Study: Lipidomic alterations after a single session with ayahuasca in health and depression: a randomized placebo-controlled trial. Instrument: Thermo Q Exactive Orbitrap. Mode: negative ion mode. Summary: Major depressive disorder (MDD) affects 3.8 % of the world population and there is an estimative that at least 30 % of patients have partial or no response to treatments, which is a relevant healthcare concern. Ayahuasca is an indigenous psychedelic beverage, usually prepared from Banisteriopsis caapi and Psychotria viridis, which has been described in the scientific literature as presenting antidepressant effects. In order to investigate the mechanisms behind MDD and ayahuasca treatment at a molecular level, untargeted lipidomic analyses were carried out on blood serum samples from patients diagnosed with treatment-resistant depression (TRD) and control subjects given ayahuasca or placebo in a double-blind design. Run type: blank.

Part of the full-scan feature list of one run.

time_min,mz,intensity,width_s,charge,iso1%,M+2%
7.62,290.169,8.2e4,10,-,-,-
7.63,127.076,8.7e4,54,-,-,-
7.63,146.918,7.8e4,15,-,-,-
7.64,146.972,1.6e5,11,-,-,-
7.64,236.953,1.2e5,32,-,-,-
7.64,255.961,8.9e4,23,-,-,-
7.64,223.798,8.6e4,6,-,-,-
7.64,149.061,7.8e4,7,-,-,-
7.64,347.878,7.1e4,7,-,-,-
7.66,197.963,2.2e5,11,-,-,-
7.66,393.905,1.1e5,30,-,-,-
7.66,364.928,8.6e4,21,-,-,-
7.66,257.103,8.4e4,25,-,-,-
7.66,147.013,8.1e4,23,-,-,-
7.66,188.972,7.9e4,12,-,-,-
7.66,197.118,7.8e4,7,-,-,-
7.66,406.936,7.8e4,11,-,-,-
7.66,283.192,6.6e4,12,-,-,-
7.67,142.012,1.1e5,22,-,-,-
7.67,217.087,1.1e5,9,-,-,-
7.67,221.067,1.0e5,17,-,-,-
7.67,301.011,1.0e5,11,-,-,-
7.68,216.989,1.0e5,20,-,-,-
7.68,343.176,7.1e4,8,-,-,-
7.69,223.028,7.8e4,6,-,-,-
7.70,146.960,1.2e5,24,-,-,-
7.70,341.196,9.0e4,7,-,-,-
7.70,424.856,9.0e4,17,-,-,-
7.70,568.225,8.5e4,4,-,-,-
7.70,412.874,7.6e4,12,-,-,-
7.70,457.998,7.0e4,13,-,-,-
7.72,157.050,1.1e5,25,-,-,-
7.72,149.009,8.1e4,6,-,-,-
7.73,549.259,7.1e4,4,-,-,-
7.74,140.972,1.3e5,18,-,-,-
7.74,465.040,8.0e4,11,-,-,-
7.74,123.056,7.2e4,13,-,-,-
7.75,411.348,7.2e4,6,-,-,-
7.75,171.066,7.2e4,6,-,-,-
7.75,165.019,6.8e4,4,-,-,-
7.77,234.928,8.4e4,23,-,-,-
7.78,130.992,1.9e5,26,-,-,-
7.78,371.170,1.0e5,10,-,-,-
7.78,142.910,1.0e5,23,-,-,-
7.78,129.019,1.0e5,29,-,-,-
7.78,433.955,1.0e5,23,-,-,-
7.78,249.150,8.9e4,8,-,-,-
7.78,356.977,8.5e4,24,-,-,-
7.78,131.061,7.7e4,24,-,-,-
7.79,137.027,3.7e5,64,-,-,-
7.79,125.900,1.3e5,13,-,-,-
7.79,298.156,9.2e4,15,-,-,-
7.79,290.906,8.8e4,20,-,-,-
7.79,136.863,7.4e4,12,-,-,-
7.80,372.865,9.9e4,18,-,-,-
7.80,218.963,8.4e4,33,-,-,-
7.81,641.387,1.7e5,6,-,-,-
7.81,159.102,1.2e5,42,-,-,-
7.81,625.237,1.1e5,12,-,-,-
7.81,141.063,9.7e4,7,-,-,-
7.81,585.331,8.0e4,4,-,-,-
7.81,376.944,7.8e4,15,-,-,-
7.83,466.275,1.0e5,4,-,-,-
7.83,407.187,8.9e4,7,-,-,-
7.84,255.124,8.6e4,23,-,-,-
7.84,376.891,8.2e4,10,-,-,-
7.84,403.197,7.7e4,10,-,-,-
7.84,227.092,6.7e4,5,-,-,-
7.84,223.798,6.7e4,6,-,-,-
7.84,490.873,6.4e4,6,-,-,-
7.85,401.218,1.1e5,18,-,-,-
7.85,396.146,9.6e4,10,-,-,-
7.85,327.254,9.2e4,5,-,-,-
7.85,449.098,8.9e4,7,-,-,-
7.85,237.950,8.5e4,12,-,-,-
7.85,149.061,7.8e4,6,-,-,-
7.86,474.853,1.4e5,32,-,-,-
7.86,435.861,1.1e5,21,-,-,-
7.86,494.827,8.1e4,14,-,-,-
7.86,465.047,7.8e4,7,-,-,-
7.86,251.148,7.2e4,22,-,-,-
7.88,248.080,1.7e5,11,-,-,-
7.88,371.868,1.3e5,27,-,-,-
7.88,391.306,1.2e5,10,-,-,-
7.88,275.026,1.1e5,19,-,-,-
7.88,186.113,1.1e5,49,-,-,-
7.88,305.161,6.5e4,6,-,-,-
7.89,470.260,1.6e5,9,-,-,-
7.89,122.033,9.8e4,22,-,-,-
7.89,259.155,9.1e4,27,-,-,-
7.89,403.270,8.4e4,4,-,-,-
7.89,287.045,8.1e4,18,-,-,-
7.89,223.028,7.4e4,18,-,-,-
7.89,512.838,6.8e4,4,-,-,-
7.89,301.011,6.6e4,7,-,-,-
7.90,352.949,1.0e5,13,-,-,-
7.90,572.804,9.8e4,15,-,-,-
7.90,231.087,7.8e4,8,-,-,-
7.91,146.972,1.2e5,6,-,-,-
7.91,229.144,1.0e5,15,-,-,-
7.91,389.182,1.0e5,7,-,-,-
7.91,229.044,9.8e4,24,-,-,-
7.91,461.240,9.0e4,10,-,-,-
7.91,183.033,8.4e4,7,-,-,-
7.93,410.162,1.1e5,21,-,-,-
7.93,168.030,1.0e5,24,-,-,-
7.94,465.581,1.3e5,6,-,-,-
7.94,375.203,9.9e4,18,-,-,-
7.94,434.933,9.8e4,5,-,-,-
7.94,345.228,9.4e4,13,-,-,-
7.94,365.032,7.5e4,4,-,-,-
7.95,300.263,1.4e5,31,-,-,-
7.95,171.020,8.5e4,6,-,-,-
7.95,354.014,8.2e4,7,-,-,-
7.96,303.145,8.5e4,5,-,-,-
7.96,182.989,8.2e4,9,-,-,-
7.96,155.005,7.9e4,5,-,-,-
7.96,468.553,7.5e4,7,-,-,-
7.97,853.589,2.0e5,5,-,-,-
7.97,816.576,1.8e5,16,-,-,-
7.97,818.590,1.4e5,8,-,-,-
7.97,381.033,1.1e5,12,-,-,-
7.97,418.913,9.4e4,16,-,-,-
7.97,641.261,8.4e4,6,-,-,-
7.97,503.286,8.2e4,7,-,-,-
7.99,125.900,1.4e5,10,-,-,-
7.99,341.196,1.2e5,20,-,-,-
7.99,415.197,1.1e5,21,-,-,-
7.99,313.239,7.4e4,17,-,-,-
8.00,567.224,3.2e5,43,1,48,51
8.00,445.266,1.5e5,6,-,-,-
8.00,141.092,1.5e5,16,-,-,-
8.00,217.108,1.4e5,29,-,-,-
8.00,299.150,1.3e5,18,-,-,-
8.00,163.040,1.1e5,12,-,-,-
8.00,501.269,9.5e4,4,-,-,-
8.00,255.949,9.4e4,15,-,-,-
8.00,183.005,8.3e4,7,-,-,-
8.01,414.887,2.4e5,47,-,-,-
8.01,588.307,1.2e5,4,-,-,-
8.01,661.550,1.2e5,9,-,-,-
8.01,276.943,1.2e5,15,-,-,-
8.01,449.099,1.1e5,9,-,-,-
8.01,116.080,1.1e5,18,-,-,-
8.01,157.006,1.0e5,6,-,-,-
8.02,248.080,1.9e5,9,-,-,-
8.02,280.236,1.5e5,13,-,-,-
8.02,466.265,1.3e5,10,-,-,-
8.02,333.155,1.2e5,24,-,-,-
8.02,597.256,1.1e5,12,-,-,-
8.02,376.891,1.1e5,10,-,-,-
8.02,153.092,8.3e4,7,-,-,-
8.04,315.145,1.8e5,14,-,-,-
8.04,329.160,1.6e5,19,-,-,-
8.04,515.282,1.5e5,7,-,-,-
8.04,442.285,9.2e4,7,-,-,-
8.05,141.061,1.4e5,34,-,-,-
8.05,173.045,1.3e5,34,-,-,-
8.05,397.332,1.2e5,8,-,-,-
8.05,185.028,1.2e5,23,-,-,-
8.05,512.837,9.6e4,6,-,-,-
8.06,548.258,3.8e5,48,-,-,-
8.06,255.124,1.6e5,7,-,-,-
8.06,215.129,1.4e5,67,-,-,-
8.06,209.004,9.7e4,24,-,-,-
8.07,468.246,2.2e5,6,-,-,-
8.07,624.236,2.1e5,33,-,-,-
8.07,229.108,1.1e5,4,-,-,-
8.07,253.144,8.5e4,11,-,-,-
8.09,687.572,2.9e5,45,-,-,-
8.09,141.012,2.6e5,19,-,-,-
8.09,685.600,1.9e5,15,-,-,-
8.09,199.045,1.8e5,50,-,-,-
8.09,625.237,1.5e5,6,-,-,-
8.09,440.250,1.4e5,18,-,-,-
8.09,257.103,1.2e5,19,-,-,-
8.09,390.914,1.0e5,7,-,-,-
8.10,228.045,2.1e5,47,-,-,-
8.10,257.139,1.4e5,36,-,-,-
8.10,431.228,1.3e5,26,-,-,-
8.10,365.031,8.3e4,4,-,-,-
8.10,187.134,7.7e4,4,-,-,-
8.11,242.221,3.6e5,41,-,-,-
8.11,229.045,9.1e4,7,-,-,-
8.12,621.208,1.9e5,17,-,-,-
8.12,425.054,1.3e5,16,-,-,-
8.12,361.186,1.2e5,22,-,-,-
8.12,468.236,1.2e5,4,-,-,-
8.12,479.287,1.1e5,7,-,-,-
8.12,359.207,1.0e5,5,-,-,-
8.12,213.114,8.2e4,9,-,-,-
8.13,389.076,2.2e5,22,-,-,-
8.13,472.284,1.7e5,20,-,-,-
8.13,387.203,1.2e5,23,-,-,-
8.13,249.150,1.1e5,10,-,-,-
8.13,847.622,1.0e5,9,-,-,-
8.15,137.027,4.1e5,22,-,-,-
8.15,842.591,3.6e5,29,-,-,-
8.15,660.553,2.3e5,46,-,-,-
8.15,217.013,2.3e5,6,-,-,-
